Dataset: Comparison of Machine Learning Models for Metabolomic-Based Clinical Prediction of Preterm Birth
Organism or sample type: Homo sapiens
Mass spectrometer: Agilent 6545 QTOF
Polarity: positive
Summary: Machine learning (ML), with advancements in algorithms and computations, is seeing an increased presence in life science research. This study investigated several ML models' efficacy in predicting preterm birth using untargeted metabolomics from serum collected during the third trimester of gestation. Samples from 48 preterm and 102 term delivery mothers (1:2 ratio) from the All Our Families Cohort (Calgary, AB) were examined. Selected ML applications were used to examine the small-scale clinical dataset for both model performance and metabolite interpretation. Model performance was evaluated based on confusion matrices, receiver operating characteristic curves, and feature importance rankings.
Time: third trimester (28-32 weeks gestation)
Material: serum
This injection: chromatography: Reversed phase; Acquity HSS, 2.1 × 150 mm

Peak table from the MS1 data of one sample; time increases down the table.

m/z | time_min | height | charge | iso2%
178.088 | 10.35 | 1.3e3 | - | -
655.939 | 10.35 | 8.1e2 | - | -
333.166 | 10.36 | 9.1e2 | - | -
438.296 | 10.37 | 3.5e3 | 1 | -
194.593 | 10.37 | 2.5e3 | 2 | -
461.283 | 10.37 | 8.7e2 | - | -
331.187 | 10.38 | 3.3e3 | 1 | -
577.391 | 10.38 | 2.6e3 | 1 | -
460.278 | 10.38 | 1.1e3 | - | -
277.213 | 10.38 | 8.4e2 | - | -
399.173 | 10.38 | 8.4e2 | - | -
572.435 | 10.38 | 6.2e2 | - | -
524.657 | 10.39 | 6.4e2 | 3 | -
446.608 | 10.39 | 6.3e2 | - | -
249.184 | 10.39 | 1.9e3 | 1 | -
586.450 | 10.39 | 6.9e2 | - | -
533.364 | 10.40 | 4.2e3 | 1 | -
528.409 | 10.40 | 9.1e2 | - | -
508.843 | 10.40 | 6.2e2 | - | -
531.352 | 10.40 | 2.3e3 | 1 | -
520.334 | 10.40 | 1.7e3 | - | -
285.153 | 10.40 | 1.5e3 | 2 | -
365.134 | 10.40 | 8.5e2 | - | -
345.238 | 10.40 | 7.9e2 | - | -
569.299 | 10.40 | 6.1e2 | - | -
403.261 | 10.40 | 6.1e2 | - | -
516.853 | 10.41 | 2.8e3 | 2 | -
285.203 | 10.41 | 1.0e3 | - | -
513.341 | 10.41 | 7.6e2 | - | -
402.258 | 10.41 | 4.7e3 | 2 | -
263.198 | 10.41 | 1.4e3 | - | -
548.378 | 10.41 | 1.2e3 | 1 | -
576.409 | 10.41 | 9.0e2 | - | -
508.339 | 10.42 | 1.3e3 | - | -
341.207 | 10.42 | 1.1e3 | - | -
484.383 | 10.42 | 1.1e3 | - | -
247.227 | 10.42 | 8.0e2 | - | -
393.187 | 10.43 | 1.8e3 | 1 | -
776.571 | 10.43 | 7.4e2 | 1 | -
399.780 | 10.43 | 6.8e2 | - | -
513.245 | 10.43 | 6.0e2 | - | -
633.927 | 10.44 | 9.5e2 | - | -
440.356 | 10.44 | 8.5e2 | - | -
308.278 | 10.44 | 6.3e2 | - | -
550.315 | 10.44 | 6.0e2 | - | -
281.156 | 10.44 | 3.4e3 | - | -
612.322 | 10.44 | 8.9e2 | - | -
606.306 | 10.44 | 7.6e2 | - | -
289.641 | 10.45 | 2.5e3 | 2 | -
104.107 | 10.45 | 2.1e3 | - | -
140.068 | 10.45 | 2.0e3 | - | -
782.530 | 10.45 | 1.7e3 | 1 | -
336.310 | 10.45 | 7.1e2 | - | -
288.640 | 10.45 | 6.0e2 | - | -
290.639 | 10.45 | 9.7e2 | - | -
629.313 | 10.45 | 8.8e2 | - | -
623.297 | 10.45 | 7.2e2 | - | -
502.325 | 10.45 | 6.9e2 | - | -
533.147 | 10.45 | 6.2e2 | - | -
288.138 | 10.45 | 6.0e2 | - | -
636.404 | 10.46 | 2.7e3 | 2 | -
354.299 | 10.46 | 7.0e2 | - | -
352.304 | 10.46 | 6.6e2 | - | -
634.427 | 10.47 | 7.3e2 | - | -
510.316 | 10.47 | 6.1e2 | - | -
480.343 | 10.48 | 1.7e3 | 1 | -
482.358 | 10.49 | 2.7e3 | 1 | -
504.348 | 10.49 | 2.4e3 | 1 | -
476.320 | 10.49 | 2.1e3 | 1 | -
161.096 | 10.49 | 1.3e3 | - | -
486.327 | 10.49 | 1.1e3 | - | -
260.657 | 10.49 | 7.7e2 | - | -
497.241 | 10.49 | 6.5e2 | - | -
459.294 | 10.50 | 2.2e3 | 1 | -
249.124 | 10.50 | 1.3e3 | 2 | -
327.250 | 10.50 | 1.1e3 | - | -
575.333 | 10.50 | 1.0e3 | 1 | -
199.093 | 10.50 | 8.8e2 | - | -
295.208 | 10.50 | 8.4e2 | - | -
971.646 | 10.50 | 6.1e2 | - | -
503.257 | 10.50 | 6.1e2 | - | -
315.134 | 10.50 | 1.9e3 | 1 | -
277.178 | 10.50 | 6.8e2 | - | -
203.107 | 10.50 | 6.2e2 | - | -
371.218 | 10.51 | 7.6e2 | - | -
612.415 | 10.52 | 7.8e2 | - | -
614.391 | 10.54 | 4.0e3 | 2 | -
486.830 | 10.54 | 6.4e2 | - | -
509.982 | 10.54 | 6.2e2 | - | -
547.380 | 10.55 | 3.1e3 | - | -
380.245 | 10.55 | 1.2e3 | - | -
495.306 | 10.55 | 8.1e2 | 3 | -
732.545 | 10.55 | 6.3e2 | - | -
494.840 | 10.56 | 2.6e3 | 2 | -
389.228 | 10.56 | 1.6e3 | 1 | -
142.976 | 10.56 | 1.0e3 | - | -
283.224 | 10.57 | 1.3e3 | - | -
611.913 | 10.57 | 1.2e3 | - | -
480.631 | 10.60 | 7.6e2 | - | -
415.301 | 10.60 | 6.8e2 | - | -
